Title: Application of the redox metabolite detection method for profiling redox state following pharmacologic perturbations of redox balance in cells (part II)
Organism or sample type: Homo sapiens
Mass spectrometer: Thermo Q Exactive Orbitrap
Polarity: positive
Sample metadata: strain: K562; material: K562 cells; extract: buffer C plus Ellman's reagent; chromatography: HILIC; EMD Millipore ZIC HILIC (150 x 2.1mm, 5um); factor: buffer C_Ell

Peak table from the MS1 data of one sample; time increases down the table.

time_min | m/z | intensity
8.27 | 395.132 | 1.9e5
8.27 | 565.055 | 1.3e5
8.27 | 301.978 | 1.0e5
8.27 | 325.143 | 1.0e5
8.27 | 227.175 | 9.5e4
8.27 | 370.070 | 9.5e4
8.27 | 127.050 | 7.5e4
8.27 | 382.121 | 6.6e4
8.27 | 225.196 | 6.2e4
8.27 | 438.378 | 6.0e4
8.27 | 143.045 | 5.6e4
8.27 | 86.096 | 5.6e4
8.27 | 220.133 | 5.4e4
8.27 | 447.347 | 5.2e4
8.27 | 200.103 | 4.8e4
8.30 | 318.985 | 6.0e5
8.30 | 229.957 | 5.3e5
8.30 | 254.069 | 4.6e5
8.30 | 659.987 | 4.2e5
8.30 | 660.981 | 3.2e5
8.30 | 319.020 | 3.0e5
8.30 | 262.128 | 2.9e5
8.30 | 319.030 | 2.3e5
8.30 | 322.997 | 1.6e5
8.30 | 70.776 | 1.6e5
8.30 | 357.964 | 1.6e5
8.30 | 332.075 | 1.5e5
8.30 | 256.092 | 1.1e5
8.30 | 178.123 | 9.7e4
8.30 | 166.107 | 8.7e4
8.30 | 396.137 | 8.5e4
8.30 | 259.113 | 8.5e4
8.30 | 120.056 | 7.3e4
8.30 | 251.185 | 7.2e4
8.34 | 90.055 | 3.7e5
8.34 | 211.947 | 3.1e5
8.34 | 120.011 | 2.8e5
8.34 | 641.010 | 2.7e5
8.34 | 70.777 | 2.5e5
8.34 | 260.160 | 2.3e5
8.34 | 358.956 | 2.2e5
8.34 | 325.007 | 1.3e5
8.34 | 165.996 | 1.3e5
8.34 | 183.965 | 1.1e5
8.34 | 79.750 | 9.4e4
8.34 | 139.975 | 9.3e4
8.34 | 185.968 | 9.2e4
8.34 | 305.001 | 6.8e4
8.34 | 992.944 | 5.9e4
8.38 | 272.999 | 6.1e5
8.38 | 344.993 | 2.2e5
8.38 | 391.128 | 1.6e5
8.38 | 318.979 | 1.4e5
8.38 | 330.128 | 1.1e5
8.38 | 976.969 | 8.7e4
8.38 | 101.107 | 8.5e4
8.41 | 174.087 | 1.1e6
8.41 | 282.118 | 9.4e5
8.41 | 339.263 | 8.0e5
8.41 | 284.196 | 7.4e5
8.41 | 241.129 | 5.1e5
8.41 | 264.107 | 4.2e5
8.41 | 702.948 | 4.2e5
8.41 | 227.102 | 3.7e5
8.41 | 552.075 | 3.4e5
8.41 | 474.255 | 3.2e5
8.41 | 136.062 | 2.5e5
8.41 | 298.096 | 2.3e5
8.41 | 106.086 | 2.2e5
8.41 | 147.076 | 2.1e5
8.41 | 210.089 | 1.9e5
8.41 | 521.013 | 1.8e5
8.41 | 129.066 | 1.8e5
8.41 | 235.092 | 1.7e5
8.41 | 510.048 | 1.6e5
8.41 | 428.123 | 1.5e5
8.41 | 576.410 | 1.1e5
8.41 | 788.613 | 1.0e5
8.41 | 303.118 | 1.0e5
8.41 | 391.218 | 9.0e4
8.41 | 382.000 | 8.4e4
8.41 | 383.217 | 8.2e4
8.41 | 526.042 | 8.2e4
8.41 | 170.129 | 7.0e4
8.41 | 191.111 | 6.8e4
8.43 | 308.121 | 1.1e5
8.45 | 228.144 | 9.3e5
8.45 | 192.086 | 3.6e5
8.45 | 625.738 | 3.3e5
8.45 | 383.399 | 2.8e5
8.45 | 256.139 | 2.6e5
8.45 | 252.144 | 2.3e5
8.45 | 397.978 | 2.1e5
8.45 | 236.112 | 1.9e5
8.45 | 260.171 | 1.8e5
8.45 | 358.233 | 1.3e5
8.45 | 221.042 | 1.2e5
8.45 | 270.119 | 1.0e5
8.48 | 165.076 | 1.1e6
8.48 | 253.102 | 1.1e6
